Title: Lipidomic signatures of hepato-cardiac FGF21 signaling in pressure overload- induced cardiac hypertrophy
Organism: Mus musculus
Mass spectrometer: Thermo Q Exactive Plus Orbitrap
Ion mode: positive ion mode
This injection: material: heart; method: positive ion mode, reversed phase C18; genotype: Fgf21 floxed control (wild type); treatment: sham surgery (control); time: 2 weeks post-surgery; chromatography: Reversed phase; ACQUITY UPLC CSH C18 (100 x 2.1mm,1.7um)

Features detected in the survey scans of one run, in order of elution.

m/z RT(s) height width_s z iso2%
637.519 473 4.2e5 8 1 -
601.518 473 3.1e5 10 1 -
1484.066 473 2.8e5 9 1 -
163.075 473 2.4e5 87 - -
482.404 473 1.6e5 55 - -
682.539 473 1.4e5 8 - -
222.148 473 1.2e5 42 - -
872.617 473 1.0e5 15 - -
813.545 473 9.3e4 13 - -
854.636 475 4.0e5 14 1 -
801.581 475 2.9e5 20 2 -
390.276 475 2.3e5 12 - -
757.533 475 1.5e5 12 - -
829.640 475 1.5e5 11 - -
847.629 475 1.3e5 11 - -
238.227 475 1.2e5 54 - -
864.573 475 1.1e5 18 - -
653.550 475 1.0e5 14 - -
156.138 475 9.4e4 30 - -
846.579 475 8.6e4 13 - -
167.154 476 1.9e6 37 1 -
633.524 476 1.1e6 11 1 13
875.662 476 7.4e5 12 1 14
630.509 476 3.0e5 8 1 -
756.591 476 1.1e5 19 - -
840.620 476 9.0e4 18 - -
699.490 476 7.4e4 8 - -
804.553 478 2.2e6 13 1 -
861.647 478 1.2e6 12 1 20
194.117 478 4.6e5 44 - -
534.389 478 2.1e5 19 - -
868.654 478 1.8e5 19 1 -
812.498 478 1.6e5 12 1 -
210.196 478 1.6e5 68 - -
788.559 478 1.1e5 15 - -
318.315 478 9.7e4 28 - -
186.196 478 8.0e4 27 - -
227.175 478 8.0e4 63 - -
242.259 478 7.8e4 23 - -
614.483 478 7.7e4 30 - -
729.591 478 7.3e4 17 - -
718.575 480 2.3e6 25 1 11
224.128 480 1.9e6 61 1 -
796.525 480 1.6e6 15 1 15
814.557 480 1.5e6 22 1 -
838.559 480 7.9e5 19 1 -
736.528 480 3.4e5 11 1 -
801.080 480 2.4e5 18 - -
778.556 480 2.3e5 5 - -
344.243 480 9.7e4 25 - -
341.304 480 8.3e4 21 - -
376.269 480 8.0e4 23 - -
369.428 480 7.2e4 55 - -
740.604 481 4.9e5 12 1 -
274.273 481 2.9e5 66 - -
844.619 481 2.0e5 16 1 -
180.138 481 1.3e5 28 - -
318.190 481 1.2e5 20 - -
364.232 481 9.9e4 18 - -
183.078 481 9.2e4 33 - -
229.227 481 8.9e4 30 - -
402.284 481 8.0e4 30 - -
374.341 481 8.0e4 54 - -
179.106 481 7.8e4 66 - -
392.263 481 7.5e4 31 - -
1209.783 482 3.2e5 9 1 26
502.315 482 1.5e5 40 - -
535.058 482 1.1e5 12 - -
270.315 482 8.7e4 63 - -
704.518 482 8.5e4 27 - -
406.279 482 8.5e4 16 - -
302.195 482 7.6e4 26 - -
388.393 483 3.6e5 117 - -
880.654 483 1.9e5 16 1 -
195.122 483 1.8e5 16 - -
167.118 483 1.2e5 65 - -
516.331 483 1.0e5 30 - -
840.566 483 9.7e4 17 - -
334.222 483 8.2e4 18 - -
362.253 483 7.3e4 26 - -
186.058 484 5.8e5 32 - -
591.534 484 4.6e5 13 1 -
534.723 484 3.3e5 19 - -
368.424 484 2.6e5 71 - -
864.620 484 1.7e5 14 1 -
162.076 484 1.7e5 32 - -
158.154 484 1.4e5 32 - -
816.621 484 1.4e5 21 1 -
222.112 484 1.2e5 54 - -
346.222 484 1.1e5 21 - -
208.133 484 1.0e5 28 - -
418.279 484 9.4e4 19 - -
448.290 484 8.4e4 20 - -
362.216 484 8.1e4 50 - -
780.575 485 2.2e5 10 1 -
239.148 485 1.8e5 36 - -
388.268 485 1.1e5 28 - -
290.268 485 1.0e5 57 - -
230.247 485 1.0e5 31 - -
617.550 485 9.4e4 10 - -
845.585 485 8.2e4 9 - -
182.165 485 8.0e4 27 - -
170.117 485 7.4e4 8 - -
212.212 486 2.5e5 71 - -
805.642 486 2.1e5 9 - -
625.519 486 1.8e5 14 - -
178.159 486 1.6e5 31 - -
1492.107 486 1.4e5 10 1 -
300.201 486 1.3e5 27 - -
763.548 486 1.0e5 25 - -
320.206 486 1.0e5 47 - -
352.232 486 7.8e4 18 - -
388.211 486 7.7e4 14 - -
169.170 488 1.2e6 30 - -
706.540 488 5.8e5 8 1 12
178.122 488 1.8e5 33 - -
344.227 488 1.6e5 74 - -
1484.140 488 1.4e5 12 1 48
837.645 488 1.4e5 9 - -
772.527 489 6.0e5 8 1 -
764.557 489 5.9e5 12 1 -
788.520 489 4.9e5 13 1 -
800.628 489 4.5e5 12 1 15
458.375 489 2.6e5 7 1 33
719.606 489 2.2e5 10 1 -
153.138 489 2.0e5 62 - -
609.524 489 1.4e5 10 - -
828.551 489 1.2e5 18 - -
376.232 489 9.8e4 32 - -
390.248 489 8.5e4 21 - -
185.983 489 8.4e4 30 - -
332.206 489 8.3e4 28 - -
378.248 489 8.1e4 23 - -
171.185 490 1.1e6 20 - -
848.614 490 3.5e5 17 1 -
754.539 490 3.3e5 10 - -
826.643 490 1.7e5 12 1 -
484.384 490 1.5e5 68 - -
152.070 490 1.4e5 62 - -
853.641 490 1.4e5 16 - -
424.362 490 1.2e5 66 - -
226.180 490 1.1e5 31 - -
460.268 490 1.1e5 31 1 -
867.658 490 8.8e4 10 - -
327.007 490 8.3e4 28 - -
887.635 490 8.1e4 15 - -
432.295 490 8.0e4 20 - -
348.237 490 7.8e4 21 - -
316.211 490 7.3e4 18 - -
632.525 491 8.3e5 8 - -
656.525 491 1.5e5 13 1 -
486.355 491 1.1e5 23 - -
360.237 491 1.1e5 26 - -
660.556 491 9.2e4 12 - -
196.133 491 9.2e4 33 - -
176.128 491 9.1e4 31 - -
416.300 491 7.2e4 17 - -
793.578 493 5.7e5 5 - -
921.668 493 2.7e5 8 1 -
830.638 493 2.5e5 7 1 -
935.684 493 1.8e5 8 1 -
879.621 493 1.7e5 11 1 -
152.107 493 1.7e5 65 - -
893.636 493 1.3e5 11 1 -
388.253 493 1.3e5 67 - -
404.264 493 9.7e4 20 - -
390.284 493 7.5e4 27 - -
852.657 494 5.3e5 8 1 -
769.557 494 5.1e5 10 1 -
932.621 494 2.2e5 8 1 -
173.201 494 1.5e5 33 - -
826.573 494 1.5e5 6 - -
214.227 494 1.2e5 65 - -
714.168 494 7.5e4 6 - -
655.566 495 2.8e5 10 1 -
566.287 495 1.8e5 11 1 -
170.173 495 1.7e5 68 - -
195.122 495 1.2e5 5 - -
629.550 496 5.4e5 11 1 -
851.589 496 2.4e5 10 - -
184.181 496 2.0e5 77 - -
800.558 498 1.7e6 9 1 12
732.556 498 9.0e5 7 1 -
892.653 498 8.2e5 9 1 -
385.273 498 5.4e5 15 1 -
779.614 498 4.9e5 8 - -
674.511 498 3.5e5 9 1 -
390.310 498 3.5e5 6 - -
584.298 498 2.9e5 11 - -
635.541 498 1.1e5 10 - -
806.607 499 1.1e6 6 - -
354.284 499 2.8e5 72 - -
502.292 501 3.3e5 8 - -
484.281 501 2.1e5 5 - -
834.863 502 7.4e5 10 - -
208.771 502 6.4e5 17 - -
226.119 502 3.3e5 17 - -
833.604 504 1.1e6 12 - -
833.809 504 1.0e6 13 - -
209.024 504 5.4e5 12 - -
